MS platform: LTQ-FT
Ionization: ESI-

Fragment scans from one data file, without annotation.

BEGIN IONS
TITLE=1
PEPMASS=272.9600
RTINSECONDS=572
114.988 5
158.952 100
198.975 2
229.005 28
END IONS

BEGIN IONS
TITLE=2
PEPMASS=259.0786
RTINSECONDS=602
145.159 3
196.107 5
213.044 100
231.076 31
END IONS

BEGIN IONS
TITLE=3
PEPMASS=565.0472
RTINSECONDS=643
211.096 3
323.103 100
403.113 3
END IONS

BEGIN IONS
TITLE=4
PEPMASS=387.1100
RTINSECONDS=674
302.968 5
341.220 100
END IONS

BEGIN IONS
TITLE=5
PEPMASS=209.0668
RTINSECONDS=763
84.906 10
86.973 12
96.858 3
98.932 4
111.010 10
114.902 3
129.002 100
140.946 7
158.925 43
191.042 2
END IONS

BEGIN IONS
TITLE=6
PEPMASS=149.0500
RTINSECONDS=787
58.942 2
72.967 2
88.983 33
102.978 16
130.912 100
END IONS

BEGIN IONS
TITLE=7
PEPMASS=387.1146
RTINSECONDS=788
341.220 100
369.157 3
END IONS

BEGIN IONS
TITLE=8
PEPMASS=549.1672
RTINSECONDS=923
503.262 100
END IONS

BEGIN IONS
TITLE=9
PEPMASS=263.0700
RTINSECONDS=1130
127.943 100
197.090 2
215.098 7
227.049 5
245.040 40
END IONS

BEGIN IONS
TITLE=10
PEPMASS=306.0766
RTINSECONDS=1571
128.014 9
143.070 9
159.990 11
171.007 3
177.116 9
179.073 9
210.195 5
254.102 83
272.146 100
288.120 62
END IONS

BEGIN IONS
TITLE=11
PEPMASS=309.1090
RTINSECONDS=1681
127.956 100
167.114 3
180.051 5
273.208 3
291.165 93
END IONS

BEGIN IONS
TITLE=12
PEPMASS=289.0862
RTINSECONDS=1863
127.964 100
153.013 4
160.045 3
171.025 4
197.095 2
215.070 10
253.168 3
271.210 40
END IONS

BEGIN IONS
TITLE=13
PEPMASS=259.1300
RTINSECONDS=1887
127.967 100
130.068 2
223.216 9
241.230 36
END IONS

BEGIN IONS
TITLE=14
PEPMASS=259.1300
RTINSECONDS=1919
127.980 100
130.050 3
223.183 8
241.132 33
END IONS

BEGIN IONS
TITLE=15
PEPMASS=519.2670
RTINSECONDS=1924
241.247 4
259.187 100
END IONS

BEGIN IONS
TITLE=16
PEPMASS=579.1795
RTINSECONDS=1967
289.178 100
END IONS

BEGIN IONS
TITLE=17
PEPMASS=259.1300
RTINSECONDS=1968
127.970 100
130.096 2
223.144 5
241.138 59
END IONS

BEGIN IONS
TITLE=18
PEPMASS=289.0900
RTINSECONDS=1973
128.061 100
152.966 3
171.042 15
215.108 16
253.069 2
271.088 24
END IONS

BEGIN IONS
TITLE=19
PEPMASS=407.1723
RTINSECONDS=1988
203.063 100
END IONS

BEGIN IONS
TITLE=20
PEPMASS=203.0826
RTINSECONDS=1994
115.976 30
142.088 15
159.042 100
186.151 10
END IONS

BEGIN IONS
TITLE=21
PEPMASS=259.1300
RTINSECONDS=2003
128.027 100
223.149 6
241.126 60
END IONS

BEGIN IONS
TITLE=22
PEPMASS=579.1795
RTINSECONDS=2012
271.147 3
289.101 100
END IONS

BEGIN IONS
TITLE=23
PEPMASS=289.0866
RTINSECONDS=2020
127.947 100
153.111 2
159.962 2
170.997 15
215.129 15
253.016 2
271.084 20
END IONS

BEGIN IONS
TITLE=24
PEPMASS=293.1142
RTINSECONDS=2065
128.070 100
164.042 4
257.156 8
275.176 90
END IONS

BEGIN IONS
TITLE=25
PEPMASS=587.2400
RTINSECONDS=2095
257.177 3
275.250 10
293.177 100
END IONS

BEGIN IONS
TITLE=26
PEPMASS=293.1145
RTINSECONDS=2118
127.944 100
164.045 4
257.197 8
275.156 92
END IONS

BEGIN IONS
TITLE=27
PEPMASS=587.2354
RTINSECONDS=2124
257.331 2
275.283 9
293.205 100
294.190 5
END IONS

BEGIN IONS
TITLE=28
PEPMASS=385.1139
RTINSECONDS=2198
208.109 2
223.172 100
END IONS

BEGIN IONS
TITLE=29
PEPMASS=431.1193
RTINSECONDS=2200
223.123 20
385.265 100
END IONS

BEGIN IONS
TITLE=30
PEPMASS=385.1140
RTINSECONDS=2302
164.004 4
190.043 4
205.042 54
223.090 100
247.091 56
265.150 9
277.132 2
295.197 4
325.246 5
367.314 2
END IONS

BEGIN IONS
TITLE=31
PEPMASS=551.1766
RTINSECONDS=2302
193.090 14
195.006 2
341.205 12
342.226 3
389.145 100
390.169 17
END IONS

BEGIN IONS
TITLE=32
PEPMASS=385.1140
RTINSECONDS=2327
164.150 4
190.102 5
205.104 50
223.148 100
247.148 57
265.163 9
277.120 2
295.210 5
325.261 4
END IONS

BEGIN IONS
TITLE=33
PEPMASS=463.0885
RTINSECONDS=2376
300.095 14
301.088 100
END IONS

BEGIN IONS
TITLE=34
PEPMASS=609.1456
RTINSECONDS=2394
257.163 2
283.165 8
285.132 100
286.199 14
327.140 5
446.369 26
447.258 61
448.217 14
489.279 6
581.317 6
582.399 2
END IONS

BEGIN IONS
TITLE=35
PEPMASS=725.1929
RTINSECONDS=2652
301.132 28
302.168 3
463.217 100
464.288 10
505.212 6
563.211 76
564.310 10
607.296 2
667.229 6
END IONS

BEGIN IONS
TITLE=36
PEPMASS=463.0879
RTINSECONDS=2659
300.152 18
301.151 100
302.119 18
END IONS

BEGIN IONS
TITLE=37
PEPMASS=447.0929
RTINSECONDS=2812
151.005 3
255.152 11
256.119 5
269.108 2
284.145 80
285.148 100
286.194 20
299.210 3
327.161 17
328.227 4
END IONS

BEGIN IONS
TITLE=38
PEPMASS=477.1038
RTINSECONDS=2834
151.095 3
271.165 6
273.198 2
285.087 8
286.190 4
299.066 6
300.217 3
314.143 100
315.164 50
316.244 8
329.172 3
357.195 24
358.270 4
387.284 2
449.345 2
END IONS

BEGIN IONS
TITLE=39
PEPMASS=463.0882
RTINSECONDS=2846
301.104 100
END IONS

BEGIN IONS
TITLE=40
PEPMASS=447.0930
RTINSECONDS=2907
284.109 7
285.129 100
286.128 24
327.136 3
END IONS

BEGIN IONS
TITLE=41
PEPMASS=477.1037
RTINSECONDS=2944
299.119 2
300.158 4
313.313 3
314.146 28
315.146 100
357.261 4
END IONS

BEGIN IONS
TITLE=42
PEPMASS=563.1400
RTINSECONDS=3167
301.124 100
302.118 14
505.212 3
END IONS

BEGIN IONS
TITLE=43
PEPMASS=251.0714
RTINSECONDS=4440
98.988 6
105.001 7
125.031 6
133.038 7
148.867 15
161.103 7
165.067 6
179.184 5
186.969 5
190.997 8
192.767 12
204.188 8
207.255 90
208.151 15
209.160 13
222.192 45
223.167 100
233.094 11
END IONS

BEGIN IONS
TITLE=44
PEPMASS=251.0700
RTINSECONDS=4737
123.123 10
127.063 10
139.104 22
149.148 22
159.047 8
179.215 16
188.889 28
190.888 45
193.027 9
193.935 12
195.183 12
206.144 25
207.172 73
209.175 100
222.272 9
223.260 39
233.011 45
235.211 28
END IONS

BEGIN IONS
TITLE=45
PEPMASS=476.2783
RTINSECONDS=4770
279.338 100
280.261 25
END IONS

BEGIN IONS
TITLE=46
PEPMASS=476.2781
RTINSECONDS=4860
279.312 100
280.297 24
END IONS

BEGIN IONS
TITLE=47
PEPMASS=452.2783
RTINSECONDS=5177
255.292 100
END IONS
